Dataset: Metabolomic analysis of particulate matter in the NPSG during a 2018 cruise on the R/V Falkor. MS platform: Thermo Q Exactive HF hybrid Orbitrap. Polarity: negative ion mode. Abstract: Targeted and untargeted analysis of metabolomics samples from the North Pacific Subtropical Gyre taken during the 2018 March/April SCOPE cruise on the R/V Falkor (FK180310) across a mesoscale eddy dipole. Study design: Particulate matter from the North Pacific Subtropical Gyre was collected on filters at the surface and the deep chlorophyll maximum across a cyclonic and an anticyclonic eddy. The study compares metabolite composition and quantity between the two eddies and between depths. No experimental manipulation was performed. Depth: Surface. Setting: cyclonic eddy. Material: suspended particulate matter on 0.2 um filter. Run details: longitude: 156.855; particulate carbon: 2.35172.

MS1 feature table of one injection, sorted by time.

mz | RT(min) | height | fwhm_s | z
299.114 | 5.42 | 1.6e5 | 8 | -
325.184 | 5.42 | 1.2e5 | 9 | -
115.033 | 5.42 | 9.6e4 | 14 | -
287.150 | 5.42 | 9.5e4 | 7 | -
132.056 | 5.44 | 5.7e5 | 5 | -
61.009 | 5.44 | 1.8e5 | 28 | -
91.029 | 5.45 | 5.9e5 | 6 | -
65.013 | 5.45 | 4.6e5 | 5 | -
82.040 | 5.45 | 3.9e5 | 5 | -
105.045 | 5.45 | 3.6e5 | 5 | -
68.013 | 5.45 | 3.4e5 | 6 | -
148.051 | 5.45 | 3.2e5 | 11 | -
130.040 | 5.45 | 3.2e5 | 5 | -
150.066 | 5.45 | 2.9e5 | 10 | -
82.029 | 5.45 | 2.7e5 | 5 | -
124.051 | 5.45 | 2.2e5 | 5 | -
111.055 | 5.45 | 2.1e5 | 4 | -
147.066 | 5.45 | 2.0e5 | 6 | -
186.078 | 5.45 | 1.9e5 | 6 | -
138.066 | 5.45 | 1.9e5 | 4 | -
114.019 | 5.45 | 1.7e5 | 11 | -
111.019 | 5.45 | 1.5e5 | 15 | -
162.067 | 5.45 | 1.3e5 | 6 | -
96.056 | 5.45 | 1.3e5 | 6 | -
140.985 | 5.45 | 1.1e5 | 10 | -
293.161 | 5.45 | 8.3e4 | 8 | -
61.002 | 5.47 | 6.7e5 | 4 | -
60.957 | 5.50 | 2.4e5 | 15 | -
227.421 | 5.50 | 1.8e5 | 38 | -
257.939 | 5.50 | 1.3e5 | 8 | -
213.113 | 5.50 | 1.3e5 | 17 | -
194.905 | 5.50 | 1.1e5 | 15 | -
219.124 | 5.51 | 2.7e5 | 55 | -
239.140 | 5.51 | 1.7e5 | 55 | -
166.050 | 5.51 | 1.3e5 | 27 | -
127.075 | 5.51 | 1.3e5 | 27 | -
105.935 | 5.51 | 1.1e5 | 6 | -
173.957 | 5.51 | 1.1e5 | 6 | -
205.159 | 5.51 | 9.6e4 | 12 | -
60.967 | 5.53 | 5.6e5 | 6 | -
60.974 | 5.53 | 2.1e5 | 29 | -
200.173 | 5.53 | 1.6e5 | 27 | -
290.133 | 5.53 | 1.3e5 | 43 | -
61.027 | 5.54 | 2.8e5 | 14 | -
278.133 | 5.54 | 1.8e5 | 68 | -
403.198 | 5.54 | 1.1e5 | 10 | -
325.185 | 5.54 | 9.6e4 | 14 | -
60.975 | 5.56 | 1.6e5 | 13 | -
215.165 | 5.56 | 1.2e5 | 51 | -
60.967 | 5.57 | 6.3e5 | 13 | -
319.140 | 5.57 | 1.6e5 | 32 | -
245.103 | 5.59 | 4.1e5 | 103 | -
305.161 | 5.59 | 9.2e4 | 17 | -
92.024 | 5.60 | 4.4e5 | 4 | -
120.056 | 5.60 | 4.4e5 | 4 | -
82.029 | 5.60 | 3.6e5 | 7 | -
148.051 | 5.60 | 3.0e5 | 7 | -
186.078 | 5.60 | 2.5e5 | 7 | -
111.055 | 5.60 | 1.7e5 | 29 | -
245.139 | 5.60 | 1.7e5 | 37 | -
121.065 | 5.60 | 1.3e5 | 16 | -
100.039 | 5.60 | 1.1e5 | 18 | -
255.124 | 5.60 | 1.0e5 | 16 | -
301.129 | 5.62 | 2.1e5 | 19 | -
405.213 | 5.62 | 1.5e5 | 40 | -
433.244 | 5.62 | 1.4e5 | 10 | -
283.119 | 5.62 | 1.2e5 | 31 | -
243.087 | 5.63 | 1.7e5 | 55 | -
293.161 | 5.63 | 1.5e5 | 16 | -
72.008 | 5.63 | 1.0e5 | 6 | -
389.218 | 5.63 | 9.3e4 | 5 | -
137.060 | 5.63 | 8.5e4 | 8 | -
347.172 | 5.65 | 3.0e5 | 75 | -
61.036 | 5.65 | 2.4e5 | 39 | -
137.940 | 5.65 | 1.4e5 | 42 | -
331.140 | 5.66 | 1.7e5 | 90 | -
185.118 | 5.66 | 9.8e4 | 19 | -
361.188 | 5.66 | 9.8e4 | 15 | -
235.119 | 5.68 | 3.8e5 | 42 | -
331.177 | 5.68 | 1.9e5 | 73 | -
235.082 | 5.68 | 1.7e5 | 74 | -
130.086 | 5.68 | 1.1e5 | 10 | -
299.114 | 5.68 | 1.1e5 | 26 | -
114.935 | 5.69 | 5.7e5 | 80 | -
61.017 | 5.69 | 3.6e5 | 4 | -
301.166 | 5.69 | 1.5e5 | 76 | -
387.203 | 5.69 | 1.2e5 | 13 | -
217.072 | 5.71 | 1.8e5 | 20 | -
61.009 | 5.71 | 1.5e5 | 40 | -
259.155 | 5.71 | 1.1e5 | 26 | -
178.071 | 5.72 | 2.8e5 | 21 | -
247.119 | 5.72 | 1.9e5 | 39 | -
345.156 | 5.72 | 1.8e5 | 7 | -
131.083 | 5.72 | 1.5e5 | 26 | -
60.870 | 5.74 | 5.6e5 | 8 | -
82.029 | 5.74 | 4.4e5 | 12 | -
227.092 | 5.74 | 2.1e5 | 50 | -
299.150 | 5.74 | 1.5e5 | 64 | -
167.071 | 5.74 | 1.5e5 | 8 | -
198.078 | 5.74 | 1.4e5 | 14 | -
227.417 | 5.74 | 1.0e5 | 5 | -
116.071 | 5.75 | 2.5e5 | 23 | -
241.108 | 5.77 | 2.4e5 | 55 | -
205.108 | 5.77 | 1.2e5 | 43 | -
153.091 | 5.79 | 1.2e5 | 13 | -
365.182 | 5.79 | 9.3e4 | 9 | -
65.013 | 5.80 | 5.0e5 | 5 | -
68.013 | 5.80 | 3.2e5 | 10 | -
136.051 | 5.80 | 3.0e5 | 10 | -
131.035 | 5.80 | 2.6e5 | 20 | -
110.035 | 5.80 | 2.6e5 | 5 | -
95.024 | 5.80 | 2.3e5 | 7 | -
133.051 | 5.80 | 2.3e5 | 9 | -
305.124 | 5.80 | 2.2e5 | 59 | -
407.193 | 5.80 | 1.4e5 | 17 | -
162.067 | 5.80 | 1.4e5 | 13 | -
122.035 | 5.82 | 1.9e5 | 9 | -
138.066 | 5.82 | 1.5e5 | 14 | -
60.973 | 5.82 | 1.5e5 | 13 | -
111.019 | 5.82 | 1.5e5 | 33 | -
72.008 | 5.82 | 1.2e5 | 7 | -
93.008 | 5.82 | 9.7e4 | 13 | -
60.968 | 5.83 | 1.9e5 | 6 | -
287.150 | 5.83 | 1.1e5 | 17 | -
274.138 | 5.83 | 1.0e5 | 5 | -
169.086 | 5.85 | 1.2e5 | 37 | -
363.167 | 5.86 | 1.7e5 | 37 | -
61.027 | 5.88 | 2.3e5 | 47 | -
150.055 | 5.88 | 1.3e5 | 55 | -
96.008 | 5.88 | 1.3e5 | 70 | -
125.899 | 5.88 | 1.3e5 | 17 | -
393.213 | 5.88 | 1.1e5 | 31 | -
231.087 | 5.89 | 5.1e5 | 111 | -
267.074 | 5.89 | 1.3e5 | 24 | -
60.016 | 5.89 | 9.9e4 | 9 | -
96.969 | 5.89 | 8.5e4 | 17 | -
285.135 | 5.91 | 1.4e5 | 27 | -
317.125 | 5.91 | 1.2e5 | 25 | -
562.875 | 5.91 | 1.2e5 | 18 | -
303.109 | 5.91 | 9.6e4 | 13 | -
151.062 | 5.92 | 1.8e5 | 14 | -
127.075 | 5.94 | 1.4e5 | 40 | -
347.135 | 5.94 | 1.1e5 | 10 | -
257.939 | 5.95 | 1.6e5 | 9 | -
100.039 | 5.95 | 1.5e5 | 8 | -
158.007 | 5.95 | 1.2e5 | 24 | -
225.113 | 5.95 | 1.0e5 | 33 | -
215.129 | 5.95 | 9.5e4 | 24 | -
291.109 | 5.95 | 9.2e4 | 7 | -
191.092 | 5.97 | 1.5e5 | 44 | -
125.035 | 5.97 | 8.8e4 | 11 | -
172.957 | 5.98 | 6.3e5 | 125 | -
162.041 | 5.98 | 2.6e5 | 15 | -
375.203 | 5.98 | 2.2e5 | 35 | -
61.018 | 5.98 | 2.0e5 | 4 | -
60.974 | 6.00 | 1.6e5 | 17 | -
60.978 | 6.00 | 1.5e5 | 20 | -
319.140 | 6.00 | 1.2e5 | 38 | -
122.060 | 6.00 | 1.2e5 | 25 | -
325.185 | 6.00 | 1.1e5 | 17 | -
139.016 | 6.01 | 2.6e5 | 9 | -
336.328 | 6.04 | 1.1e5 | 15 | -
61.007 | 6.04 | 1.1e5 | 15 | -
259.082 | 6.04 | 1.0e5 | 18 | -
290.133 | 6.06 | 1.1e5 | 13 | -
131.035 | 6.07 | 4.6e5 | 6 | -
105.045 | 6.07 | 3.7e5 | 7 | -
130.040 | 6.07 | 3.6e5 | 6 | -
121.051 | 6.07 | 3.2e5 | 10 | -
186.078 | 6.07 | 3.0e5 | 9 | -
107.043 | 6.07 | 2.9e5 | 11 | -
61.004 | 6.07 | 1.8e5 | 30 | -
180.957 | 6.07 | 1.3e5 | 8 | -
123.044 | 6.07 | 9.0e4 | 6 | -
227.422 | 6.09 | 1.8e5 | 36 | -
79.956 | 6.09 | 9.2e4 | 10 | -
361.188 | 6.11 | 8.8e4 | 14 | -
91.029 | 6.12 | 6.0e5 | 7 | -
95.024 | 6.12 | 1.3e5 | 10 | -
133.984 | 6.12 | 8.5e4 | 4 | -
65.997 | 6.14 | 3.3e5 | 10 | -
111.055 | 6.14 | 1.5e5 | 6 | -
311.169 | 6.14 | 1.3e5 | 29 | -
562.875 | 6.14 | 1.2e5 | 10 | -
166.050 | 6.14 | 1.1e5 | 23 | -
233.103 | 6.15 | 3.9e5 | 127 | -
261.098 | 6.15 | 1.9e5 | 22 | -
261.135 | 6.15 | 1.5e5 | 66 | -
117.055 | 6.15 | 1.4e5 | 105 | -
301.129 | 6.15 | 1.1e5 | 16 | -
172.976 | 6.17 | 1.1e5 | 23 | -
200.173 | 6.18 | 1.2e5 | 28 | -
285.135 | 6.23 | 1.6e5 | 14 | -
293.161 | 6.23 | 8.6e4 | 7 | -
321.156 | 6.23 | 8.6e4 | 7 | -
115.075 | 6.26 | 4.4e5 | 132 | -
393.214 | 6.27 | 9.6e4 | 6 | -
60.870 | 6.29 | 6.3e5 | 14 | -
156.942 | 6.29 | 1.0e5 | 27 | -
95.983 | 6.29 | 8.8e4 | 16 | -
136.039 | 6.30 | 2.4e5 | 17 | -
125.060 | 6.30 | 1.1e5 | 29 | -
153.091 | 6.30 | 1.1e5 | 17 | -
100.039 | 6.30 | 1.0e5 | 21 | -
199.061 | 6.30 | 9.6e4 | 24 | -
311.169 | 6.32 | 1.6e5 | 25 | -
74.024 | 6.32 | 1.4e5 | 32 | -
128.034 | 6.33 | 4.8e5 | 15 | -
118.040 | 6.33 | 3.3e5 | 5 | -
134.035 | 6.33 | 2.8e5 | 5 | -
171.067 | 6.33 | 2.8e5 | 16 | -
61.027 | 6.33 | 2.3e5 | 34 | -
198.078 | 6.33 | 1.9e5 | 12 | -
114.019 | 6.33 | 1.4e5 | 10 | -
243.160 | 6.33 | 8.5e4 | 16 | -
123.055 | 6.35 | 2.7e5 | 11 | -
138.066 | 6.35 | 1.6e5 | 17 | -
111.019 | 6.35 | 1.6e5 | 8 | -
194.905 | 6.36 | 1.8e5 | 38 | -
180.958 | 6.36 | 1.2e5 | 18 | -
290.133 | 6.36 | 1.2e5 | 9 | -
123.044 | 6.36 | 8.7e4 | 14 | -
136.051 | 6.39 | 2.9e5 | 9 | -
562.874 | 6.39 | 1.3e5 | 9 | -
166.050 | 6.39 | 1.1e5 | 31 | -
129.055 | 6.41 | 6.1e5 | 116 | -
82.040 | 6.41 | 4.7e5 | 11 | -
148.051 | 6.41 | 4.3e5 | 5 | -
105.045 | 6.41 | 4.0e5 | 5 | -
131.035 | 6.41 | 3.8e5 | 5 | -
121.051 | 6.41 | 3.6e5 | 14 | -
68.013 | 6.41 | 3.6e5 | 15 | -
154.947 | 6.41 | 3.5e5 | 114 | -
163.062 | 6.41 | 3.1e5 | 5 | -
135.944 | 6.41 | 3.0e5 | 121 | -
65.997 | 6.41 | 2.8e5 | 9 | -
147.066 | 6.41 | 2.4e5 | 10 | -
162.066 | 6.41 | 2.3e5 | 15 | -
107.024 | 6.41 | 2.2e5 | 14 | -
95.024 | 6.41 | 1.9e5 | 32 | -
125.035 | 6.41 | 1.9e5 | 8 | -
93.008 | 6.41 | 1.8e5 | 5 | -
122.035 | 6.41 | 1.7e5 | 12 | -
60.977 | 6.41 | 1.7e5 | 37 | -
108.019 | 6.41 | 1.6e5 | 9 | -
90.009 | 6.41 | 1.2e5 | 10 | -
161.081 | 6.42 | 7.0e5 | 278 | -
168.004 | 6.42 | 2.9e5 | 49 | -
158.008 | 6.42 | 1.5e5 | 11 | -
125.899 | 6.42 | 1.2e5 | 47 | -
205.108 | 6.42 | 1.1e5 | 20 | -
255.087 | 6.42 | 9.4e4 | 9 | -
133.051 | 6.44 | 2.5e5 | 6 | -
190.974 | 6.44 | 1.4e5 | 16 | -
99.019 | 6.44 | 1.3e5 | 15 | -
60.870 | 6.46 | 5.4e5 | 7 | -
301.130 | 6.46 | 1.5e5 | 36 | -
169.086 | 6.46 | 1.2e5 | 28 | -
359.172 | 6.46 | 1.1e5 | 15 | -
151.039 | 6.46 | 1.0e5 | 8 | -
155.001 | 6.47 | 1.7e5 | 24 | -
119.034 | 6.49 | 1.5e5 | 10 | -
293.125 | 6.49 | 1.5e5 | 19 | -
219.175 | 6.50 | 3.4e5 | 21 | -
83.049 | 6.50 | 1.9e5 | 76 | -
61.004 | 6.50 | 1.8e5 | 17 | -
325.185 | 6.50 | 1.4e5 | 32 | -
102.055 | 6.50 | 1.1e5 | 13 | -
299.114 | 6.52 | 1.1e5 | 18 | -
60.957 | 6.53 | 3.0e5 | 76 | -
61.005 | 6.53 | 1.5e5 | 7 | -
199.134 | 6.53 | 1.5e5 | 9 | -
261.135 | 6.53 | 1.3e5 | 15 | -
231.124 | 6.53 | 1.2e5 | 24 | -
249.098 | 6.55 | 1.6e5 | 76 | -
60.016 | 6.56 | 1.5e5 | 23 | -
96.969 | 6.56 | 1.1e5 | 28 | -
131.035 | 6.59 | 2.9e5 | 8 | -
107.024 | 6.59 | 2.2e5 | 8 | -
60.974 | 6.59 | 1.8e5 | 46 | -
78.918 | 6.59 | 1.6e5 | 48 | -
299.150 | 6.59 | 1.4e5 | 5 | -
373.187 | 6.59 | 1.1e5 | 6 | -
111.019 | 6.59 | 1.0e5 | 5 | -
96.008 | 6.61 | 1.3e5 | 19 | -
114.019 | 6.61 | 1.3e5 | 7 | -
346.872 | 6.61 | 9.8e4 | 7 | -
321.156 | 6.62 | 1.1e5 | 11 | -
189.113 | 6.62 | 8.8e4 | 7 | -
114.935 | 6.64 | 5.2e5 | 12 | -
108.019 | 6.64 | 1.9e5 | 12 | -
562.874 | 6.64 | 1.3e5 | 23 | -
229.072 | 6.64 | 1.1e5 | 7 | -
137.940 | 6.65 | 1.5e5 | 70 | -
74.024 | 6.67 | 1.3e5 | 15 | -
243.160 | 6.67 | 1.0e5 | 10 | -
61.036 | 6.68 | 1.7e5 | 8 | -
136.012 | 6.68 | 1.1e5 | 16 | -
60.870 | 6.70 | 5.5e5 | 7 | -
247.082 | 6.70 | 1.4e5 | 53 | -
99.019 | 6.70 | 1.4e5 | 20 | -
359.172 | 6.70 | 8.9e4 | 11 | -
133.015 | 6.71 | 3.5e5 | 14 | -
190.022 | 6.71 | 2.1e5 | 14 | -
293.124 | 6.71 | 1.1e5 | 8 | -
167.071 | 6.71 | 9.4e4 | 7 | -
283.119 | 6.71 | 8.7e4 | 8 | -
172.023 | 6.73 | 1.5e5 | 21 | -
203.056 | 6.73 | 1.5e5 | 48 | -
150.055 | 6.73 | 1.2e5 | 21 | -
100.039 | 6.73 | 1.1e5 | 12 | -
61.027 | 6.74 | 2.4e5 | 18 | -
157.015 | 6.74 | 1.7e5 | 16 | -
191.056 | 6.74 | 1.1e5 | 13 | -
82.029 | 6.76 | 3.3e5 | 5 | -
158.007 | 6.76 | 1.1e5 | 14 | -
143.034 | 6.76 | 9.1e4 | 10 | -
348.870 | 6.76 | 8.5e4 | 5 | -
132.983 | 6.77 | 4.6e5 | 43 | -
255.087 | 6.77 | 1.1e5 | 18 | -
193.019 | 6.77 | 1.1e5 | 6 | -
123.901 | 6.79 | 2.7e5 | 56 | -
200.173 | 6.79 | 9.0e4 | 10 | -
114.935 | 6.80 | 4.9e5 | 12 | -
102.055 | 6.80 | 1.7e5 | 17 | -
257.140 | 6.80 | 1.4e5 | 34 | -
206.075 | 6.80 | 8.4e4 | 5 | -
127.039 | 6.82 | 4.0e5 | 219 | -
227.129 | 6.82 | 1.7e5 | 54 | -
261.135 | 6.83 | 9.7e4 | 10 | -
389.183 | 6.83 | 8.8e4 | 11 | -
121.028 | 6.85 | 2.1e5 | 45 | -
60.980 | 6.85 | 2.1e5 | 20 | -
185.118 | 6.85 | 1.1e5 | 5 | -
138.066 | 6.85 | 1.0e5 | 14 | -
325.185 | 6.86 | 1.1e5 | 12 | -
132.983 | 6.88 | 5.3e5 | 7 | -
61.004 | 6.88 | 1.8e5 | 14 | -
259.082 | 6.88 | 1.0e5 | 8 | -
245.140 | 6.89 | 1.3e5 | 17 | -
331.177 | 6.89 | 1.2e5 | 20 | -
105.959 | 6.92 | 3.8e5 | 114 | -
299.150 | 6.92 | 9.8e4 | 16 | -
155.999 | 6.94 | 1.2e5 | 14 | -
61.010 | 6.94 | 1.1e5 | 6 | -
287.150 | 6.94 | 8.6e4 | 7 | -
61.115 | 6.95 | 6.7e5 | 35 | -
60.870 | 6.95 | 6.5e5 | 14 | -
65.013 | 6.95 | 4.2e5 | 4 | -
151.025 | 6.95 | 3.2e5 | 15 | -
111.055 | 6.95 | 1.7e5 | 10 | -
60.974 | 6.95 | 1.6e5 | 16 | -
169.086 | 6.95 | 1.2e5 | 14 | -
111.019 | 6.95 | 1.2e5 | 23 | -
162.066 | 6.95 | 1.0e5 | 9 | -
127.075 | 6.98 | 1.4e5 | 33 | -
165.019 | 7.00 | 2.4e5 | 58 | -
200.174 | 7.00 | 1.0e5 | 5 | -
158.007 | 7.00 | 9.9e4 | 5 | -
60.983 | 7.01 | 6.7e5 | 5 | -
105.935 | 7.01 | 1.4e5 | 21 | -
261.098 | 7.01 | 1.3e5 | 23 | -
227.092 | 7.01 | 1.2e5 | 12 | -
143.034 | 7.01 | 9.4e4 | 9 | -
116.071 | 7.03 | 1.6e5 | 10 | -
111.044 | 7.03 | 1.5e5 | 30 | -
60.979 | 7.03 | 1.3e5 | 12 | -
125.035 | 7.03 | 1.3e5 | 11 | -
363.166 | 7.03 | 1.3e5 | 22 | -
215.165 | 7.03 | 9.9e4 | 22 | -
169.050 | 7.03 | 9.6e4 | 9 | -
191.092 | 7.04 | 1.6e5 | 14 | -
119.034 | 7.04 | 1.3e5 | 27 | -
125.060 | 7.04 | 1.2e5 | 9 | -
562.875 | 7.04 | 1.2e5 | 11 | -
60.967 | 7.06 | 5.0e5 | 5 | -
74.024 | 7.06 | 1.2e5 | 10 | -
191.056 | 7.07 | 1.1e5 | 10 | -
100.039 | 7.07 | 1.1e5 | 8 | -
239.140 | 7.07 | 8.8e4 | 12 | -
129.018 | 7.09 | 4.2e5 | 110 | -
161.045 | 7.09 | 4.2e5 | 85 | -
124.121 | 7.09 | 2.3e5 | 17 | -
61.009 | 7.09 | 1.9e5 | 69 | -
227.201 | 7.09 | 1.3e5 | 57 | -
60.870 | 7.10 | 5.0e5 | 5 | -
331.140 | 7.10 | 1.4e5 | 17 | -
147.066 | 7.10 | 1.1e5 | 18 | -
114.935 | 7.13 | 4.8e5 | 54 | -
61.001 | 7.13 | 3.5e5 | 7 | -
71.013 | 7.13 | 1.5e5 | 43 | -
345.156 | 7.13 | 1.4e5 | 5 | -
158.007 | 7.13 | 1.3e5 | 9 | -
151.039 | 7.13 | 9.3e4 | 6 | -
172.976 | 7.15 | 1.6e5 | 36 | -
203.056 | 7.15 | 9.8e4 | 9 | -
60.967 | 7.16 | 5.3e5 | 9 | -
134.960 | 7.16 | 2.7e5 | 103 | -
263.114 | 7.16 | 2.6e5 | 79 | -
64.000 | 7.16 | 1.3e5 | 7 | -
